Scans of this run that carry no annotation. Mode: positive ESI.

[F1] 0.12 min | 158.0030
       M/Z    rel_int
   78.9970         17
   87.9448          6
   89.9792         10
   97.0077        100
  102.1078          7
  106.9921         44
  112.9518          8
  117.8434          6
  120.0234         15
  120.1556          7
  125.0026         96
  126.9012          8
  128.9522          8
  131.9809          8
  133.1647          7
  148.0186         11
  153.0123          9

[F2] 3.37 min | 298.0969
       M/Z    rel_int
  136.0618        100
  284.0658          7
  291.0854          5
  292.0898         13

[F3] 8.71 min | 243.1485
       M/Z    rel_int
   89.9772          5
  130.0648         16
  186.1273        100
  187.1301          6

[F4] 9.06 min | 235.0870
       M/Z    rel_int
   75.0338          5
   78.0054          5
  105.0336         29
  117.9650          6
  129.9987          4
  133.9073          4
  135.8793          5
  155.0000          4
  171.0806          8
  179.1069          9
  201.0337         73
  204.0593          5
  207.0915         28
  207.1126         14
  207.7815          8
  211.0179         14
  224.0482          6
  224.0993          5
  227.1847          4
  229.0286        100
  229.9929          8
  230.0318          7

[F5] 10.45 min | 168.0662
       M/Z    rel_int
   84.9598        100
  102.9704          8
  125.9863         43
  143.9968         47
  162.0075         11

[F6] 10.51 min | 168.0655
       M/Z    rel_int
   84.9598        100
  102.9703          7
  125.9863         38
  143.9968         44
  162.0075          9

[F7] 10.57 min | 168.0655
       M/Z    rel_int
   84.9598        100
  102.9704          7
  125.9862         40
  143.9968         41
  162.0072          9
  168.0654          5

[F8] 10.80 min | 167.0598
       M/Z    rel_int
   84.9598        100
  102.9704          6
  120.0809         24
  125.9863         39
  143.9968         48
  162.0075          9

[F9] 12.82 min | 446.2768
       M/Z    rel_int
  136.0617        100
  275.2000         20
  284.0654          6
  293.2108         12
  389.7903          5

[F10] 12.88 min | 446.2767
       M/Z    rel_int
  136.0618        100
  275.2000         20
  284.0650          5
  293.2107         12
  410.2536          5

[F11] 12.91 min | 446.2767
       M/Z    rel_int
  136.0618        100
  275.1999         21
  284.0656          5
  293.2110         13
  410.2546          7

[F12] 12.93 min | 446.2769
       M/Z    rel_int
  136.0618        100
  275.2003         21
  284.0652         11
  293.2107         15
  373.4428          4
  389.7772          8
  410.2536         13

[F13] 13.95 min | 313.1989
       M/Z    rel_int
  154.1589          4
  200.1641         42
  271.1507        100
  272.1543         11
  277.2156          7

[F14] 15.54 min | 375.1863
       M/Z    rel_int
  144.0807         34
  232.1117        100
  233.1151         16
  284.0648          6
  330.1232          7

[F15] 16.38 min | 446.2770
       M/Z    rel_int
  136.0618        100
  215.0827          4
  247.2050          5
  249.9991          5
  275.1999         11
  284.0667         12
  284.3261          4
  293.2110         12
  329.7882          4
  378.8989          5
  389.7747         10
  389.8118          5
  418.6831          5

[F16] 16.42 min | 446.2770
       M/Z    rel_int
  136.0619        100
  247.2056          7
  275.2005         11
  284.0663          7
  293.2102         11
  389.7617          5

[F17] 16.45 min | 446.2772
       M/Z    rel_int
  136.0619        100
  137.0653          4
  275.2005          8
  284.0665          8
  293.2110         17
  329.7790          4
  373.4440          4
  389.7974          5

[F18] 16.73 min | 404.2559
       M/Z    rel_int
  124.1048          6
  161.2009          7
  188.1433         13
  207.7546          8
  283.2478          6
  284.0657         23
  291.1705         14
  301.2271        100
  302.2311         22
  306.0118          6
  310.9154          6
  329.2217         73
  329.7220          8
  330.2249         15
  335.1461          6
  354.6777          6
  373.4173          7
  389.7748         19

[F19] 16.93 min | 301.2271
       M/Z    rel_int
   76.0731          6
   89.9825         10
   99.0690          5
  139.1077          6
  143.0245          7
  188.1431        100
  197.8960          5
  205.0552          5
  207.7645         10
  212.0475          6
  229.9709          8
  238.9574          8
  246.1630          5
  249.9998          8
  256.0507          6
  259.1138          5
  260.0586          6
  284.0659         20

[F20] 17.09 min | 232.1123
       M/Z    rel_int
   87.9178          5
  103.9908          6
  114.0090          6
  120.0988          5
  122.9427          5
  125.9060          7
  127.0976          5
  130.1501          5
  138.8330          5
  143.0063          6
  143.0276          6
  172.0418          5
  172.8323          6
  205.1320          6
  207.7728         10
  224.0713          5
  232.1118        100

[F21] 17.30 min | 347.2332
       M/Z    rel_int
  154.1588          5
  188.1430         24
  189.1461          4
  200.1640        100
  201.1674          5
  207.7613          5
  234.1481         13
  248.1635          7
  284.0654         11
  301.2268          8
  329.7682          5

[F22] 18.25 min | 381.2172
       M/Z    rel_int
  101.0101          4
  188.1433         43
  207.7616          7
  257.2614          5
  268.1329        100
  269.1357          9
  284.0654         12
  335.1848          4
  336.1394          5

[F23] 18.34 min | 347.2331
       M/Z    rel_int
  188.1432         14
  234.1483        100
  235.1519          8
  284.0663          9

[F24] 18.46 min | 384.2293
       M/Z    rel_int
  144.0806         16
  171.1956          5
  208.8266          5
  216.7833          4
  218.8083          5
  228.7370          7
  241.1542        100
  257.9715          5
  258.0772          4
  258.2974          5
  284.0659         19
  291.2836          4
  301.0477          6
  335.1818          5
  336.7852          5
  337.1402         10
  358.1886          4

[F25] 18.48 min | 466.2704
       M/Z    rel_int
  116.9481          4
  132.9144          5
  143.8637          4
  165.9216          4
  174.1276         16
  179.8247          5
  182.9770          5
  207.7606          6
  273.1957         71
  284.0663         15
  301.1908        100
  302.1941          5
  319.1594          6
  329.7817          5
  341.7124          5
  376.8815          4
  381.2518          5
  389.7560         15
  418.6801          7
  459.2912          6

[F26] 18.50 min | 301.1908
       M/Z    rel_int
   73.9961          6
   89.9811          7
  101.0736          5
  102.8597          7
  125.8775          5
  173.0007          5
  207.7658          9
  213.0632          6
  230.1018          5
  257.3024          5
  272.7158          5
  273.1957        100
  284.0660         21
  290.7907          5
  297.0817          5

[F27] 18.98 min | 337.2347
       M/Z    rel_int
   89.9825         10
   90.0761          7
  106.8648          6
  128.8916          6
  153.0885         14
  188.1841          6
  197.0170          6
  198.9289          6
  213.7778          6
  217.9713          8
  226.0835          6
  243.1434         50
  261.1545        100
  274.9980          6
  278.7226          5
  279.2310         16
  284.0652         24
  290.1539         27
  300.3046          6
  302.2706          6
  329.7714          7
  329.7923          9

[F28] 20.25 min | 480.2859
       M/Z    rel_int
  143.8665          5
  174.1275         13
  188.1431         15
  207.7883          6
  242.8513          5
  274.7289          5
  278.0968          5
  284.0654         20
  287.2112        100
  288.2161         11
  315.2060         96
  316.2074          6
  321.1956         35
  329.7297          9
  349.1897         37
  381.2154          9
  389.7214          6
  389.7514          7
  389.7727          8
  389.7982          8
  418.6567          9
  448.7993          7

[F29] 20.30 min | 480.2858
       M/Z    rel_int
  143.8657          5
  174.1281          9
  188.1431         12
  207.7904          7
  257.2566          6
  278.9932          4
  283.9701          5
  284.0656         19
  287.2115         98
  288.2140          8
  315.2060        100
  316.2094         10
  321.1953         20
  329.7385          7
  343.9655          5
  349.1908         23
  373.4346          7
  381.2180          9
  389.7506         12
  418.6580          5
  447.4381          5
  448.8109          6

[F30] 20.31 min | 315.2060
       M/Z    rel_int
  284.0656         12
  287.2113        100

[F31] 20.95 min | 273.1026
       M/Z    rel_int
   71.0165          6
   74.9965          5
   76.0848          5
   88.1145          5
   89.9852          9
  118.1607          7
  162.9691          6
  185.0709        100
  186.0742         11
  207.7730          7
  213.0655         48
  214.9780          5
  257.2186          5

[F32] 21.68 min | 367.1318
       M/Z    rel_int
  247.0728        100
  248.0761         14
  284.0653          9

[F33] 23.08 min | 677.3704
       M/Z    rel_int
  207.7726          6
  231.1562          6
  284.0654         23
  298.3740          5
  329.8050         10
  339.6971          5
  347.0939         64
  373.4507          7
  389.7279          6
  389.7464         10
  389.7851         15
  408.9991          6
  418.6783          8
  443.4133          6
  515.3177        100
  516.3214         24
  525.5638          6
  537.7654          6
  571.2895          6
  632.7933          6
  646.4153         10
  674.1091          6

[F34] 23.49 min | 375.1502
       M/Z    rel_int
  111.1074          5
  158.0288          5
  162.1120          4
  165.8433          4
  168.9737          5
  207.7836          8
  257.3123          9
  269.1070        100
  270.1104         18
  283.7386          5
  284.0660         20
  287.1183          6
  289.3251          4
  292.2019          4
  326.0489          5
  329.8404          9
  335.1563          5
  347.9810          4

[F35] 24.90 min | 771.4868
       M/Z    rel_int
  207.7659          6
  284.0651         12
  329.7973          6
  389.7906          5
  389.8115          8
  419.2244         10
  457.4074          5
  507.2758         18
  523.2729          9
  537.7109          6
  645.3450         10
  646.4097          9
  673.9583          4
  685.3745        100
  686.3776         36
  699.3890          7

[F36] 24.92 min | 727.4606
       M/Z    rel_int
  284.0648         10
  287.1451          5
  375.1970          7
  389.7728          7
  435.2144          5
  448.9120          5
  463.2505         14
  479.2466          7
  601.3181         10
  641.3483        100
  642.3520         39
  646.4316          8
  655.3657          8

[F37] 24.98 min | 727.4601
       M/Z    rel_int
  284.0657         11
  287.1457          6
  375.1987          8
  389.7726          6
  448.9099          4
  463.2526         14
  479.2440          6
  507.2752          4
  601.3195         10
  641.3492        100
  642.3527         31
  646.4318          5
  655.3627          6

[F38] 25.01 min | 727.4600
       M/Z    rel_int
  284.0652          8
  287.1464          8
  375.1989          6
  389.7838          5
  435.2195          4
  463.2510         17
  479.2450          8
  601.3174         12
  641.3486        100
  642.3523         24
  646.4246          5
  655.3585          5

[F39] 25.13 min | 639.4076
       M/Z    rel_int
  243.1198          4
  271.1498          5
  284.0656          7
  287.1467          9
  375.1987         12
  389.7724          4
  389.8085          5
  391.1932          5
  513.2646         14
  553.2966        100
  554.2998         26
  567.3127          6

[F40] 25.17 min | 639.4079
       M/Z    rel_int
  271.1516          6
  284.0652          6
  287.1465         10
  375.1982         13
  389.7873          5
  513.2660         18
  553.2967        100
  554.3002         30
  567.3120          9

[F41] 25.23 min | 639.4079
       M/Z    rel_int
  243.1195          4
  271.1514          6
  284.0657          8
  287.1466         10
  331.1719          5
  375.1979         15
  419.2227          5
  513.2655         23
  514.2687          5
  553.2968        100
  554.2999         28
  567.3117          7

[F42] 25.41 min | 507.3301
       M/Z    rel_int
  133.1614          5
  149.1871          5
  167.0204          5
  171.0621          9
  207.7756          5
  243.1200         25
  243.9865          5
  249.9954          6
  259.1156         10
  284.0657         20
  322.7383          5
  329.7540          6
  373.4506          6
  381.1877         59
  382.1873          6
  389.7714         12
  418.6790          7
  421.2190        100
  422.2211         18
  454.4745          7
  490.9565          5
  503.1983          5

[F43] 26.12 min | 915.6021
       M/Z    rel_int
  284.0662         10
  329.8185          4
  389.7290          9
  448.9171          4
  646.4459          7
  753.5472        100
  754.5510         37
  809.8707          6

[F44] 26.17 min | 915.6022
       M/Z    rel_int
  284.0654         11
  389.7784          9
  418.6780          5
  472.6512          5
  537.7707          4
  646.4021          9
  753.5457        100
  754.5488         42
  830.7670          5
  840.2552          4

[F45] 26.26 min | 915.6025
       M/Z    rel_int
  284.0661         10
  329.7879          5
  389.7403          4
  389.7747          4
  472.6631          5
  537.7809          4
  646.3890          5
  753.5457        100
  754.5500         41
  809.8553          6
  840.5300          5

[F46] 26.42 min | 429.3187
       M/Z    rel_int
  120.8849          4
  123.0234          4
  153.8291          5
  160.1324          6
  207.7637          8
  218.7898          5
  249.9896          7
  261.1294          7
  284.0663         22
  311.2942        100
  318.7268          5
  329.7759          6
  364.0744          5
  373.4402          8
  389.7609          9
  389.7820         11
  389.7996          5
  398.9116          5
  418.6636          6

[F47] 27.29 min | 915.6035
       M/Z    rel_int
  753.5459        100
  754.5496         42
  755.5514         12

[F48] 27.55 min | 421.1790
       M/Z    rel_int
  131.0494         13
  133.0649         39
  207.7947         13
  238.0499          6
  249.9892          9
  255.1970          6
  257.3138          7
  277.1582        100
  278.1623         26
  279.6987          6
  284.0659         27
  299.1395         12
  309.9214          8
  329.7906          7
  368.8318          7
  369.9411          7
  373.4384         11
  389.7321         14
  389.7676         12
  389.8006          7
  418.6617          9

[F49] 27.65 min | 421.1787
       M/Z    rel_int
  111.1200          4
  126.9022          5
  131.0493         24
  133.0650         17
  153.8023          5
  180.8857          5
  207.7977          6
  257.2971          5
  277.1585        100
  278.1622         16
  284.0661         17
  299.1406         14
  328.0451          5
  329.7985          6
  335.1688          5
  368.1552          4
  372.4128          5
  373.4414          5
  389.7703          7
  418.6643          8

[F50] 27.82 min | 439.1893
       M/Z    rel_int
  122.0719          8
  130.0034          7
  155.9651          6
  203.8233          7
  216.9744          7
  237.1635        100
  238.1671         17
  240.1598          5
  249.1631         12
  249.9860          7
  284.0659         28
  317.1513         53
  329.7895          8
  332.3668          7
  332.3839          6
  389.7613         19
  439.1895         14

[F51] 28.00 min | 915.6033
       M/Z    rel_int
  753.5461        100
  754.5497         42
  755.5524         11

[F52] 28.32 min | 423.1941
       M/Z    rel_int
  133.0647         50
  279.1736        100
  280.1770         18
  284.0654          9
  300.1435          7
  301.1558         23
  319.1658          5
  389.7358          5

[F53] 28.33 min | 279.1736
       M/Z    rel_int
  133.0648        100
  134.0678          5
  173.0959          4
  207.7962          7
  257.3018          5
  274.3415          4

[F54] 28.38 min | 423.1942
       M/Z    rel_int
  133.0648         53
  279.1738        100
  280.1773         12
  301.1560         21
  319.1665          5

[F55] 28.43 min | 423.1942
       M/Z    rel_int
  133.0648         43
  279.1739        100
  280.1772          9
  301.1560         19

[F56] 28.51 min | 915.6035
       M/Z    rel_int
  753.5466        100
  754.5501         46
  755.5532         10

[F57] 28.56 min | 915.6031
       M/Z    rel_int
  753.5471        100
  754.5506         45
  755.5537         11

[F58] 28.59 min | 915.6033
       M/Z    rel_int
  753.5470        100
  754.5506         43
  755.5531         11

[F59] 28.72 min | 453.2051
       M/Z    rel_int
  118.1434          7
  131.9055          6
  136.1695          6
  163.9370          6
  191.1700          6
  207.7931         11
  259.1552          6
  260.7510          6
  263.8651          6
  280.7851          6
  284.0660         21
  300.0447          6
  303.1357         46
  304.1391        100
  322.3400          6
  329.8401          6
  331.1667         25
  368.0384          6
  373.7480          6
  389.7426         18
  445.3129          7
  448.9557          9

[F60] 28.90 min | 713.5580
       M/Z    rel_int
  284.0663          6
  299.2581          4
  325.2744          7
  327.2894         37
  355.2844         12
  369.2636        100
  411.3106          5
  435.3105         11
  453.3214          9
  551.5030          9
  621.5082          4
  646.4769          4

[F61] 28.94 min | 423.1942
       M/Z    rel_int
  279.1745         36
  301.1566        100
  302.1600          9
  319.1672         10

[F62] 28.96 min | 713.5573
       M/Z    rel_int
  284.0664          7
  299.2581          6
  325.2742          7
  327.2896         36
  355.2842         13
  369.2637        100
  411.3118          4
  435.3109         13
  453.3219          8
  551.5036         10
  621.5090          4

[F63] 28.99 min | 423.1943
       M/Z    rel_int
  279.1746         36
  280.1781          4
  301.1567        100
  302.1599         10
  319.1674          9

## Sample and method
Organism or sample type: Clavibacter michiganensis
Study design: Actinobacteria isolated from ancient polar environments were cultured and their extracts profiled by LC-MS to assess specialized metabolite potential. Each isolate has two runs, and the study compares metabolite profiles across isolates and taxa.
Strain: KRD186
Dataset: Awakening ancient polar Actinobacteria: diversity, evolution and specialized metabolite potential
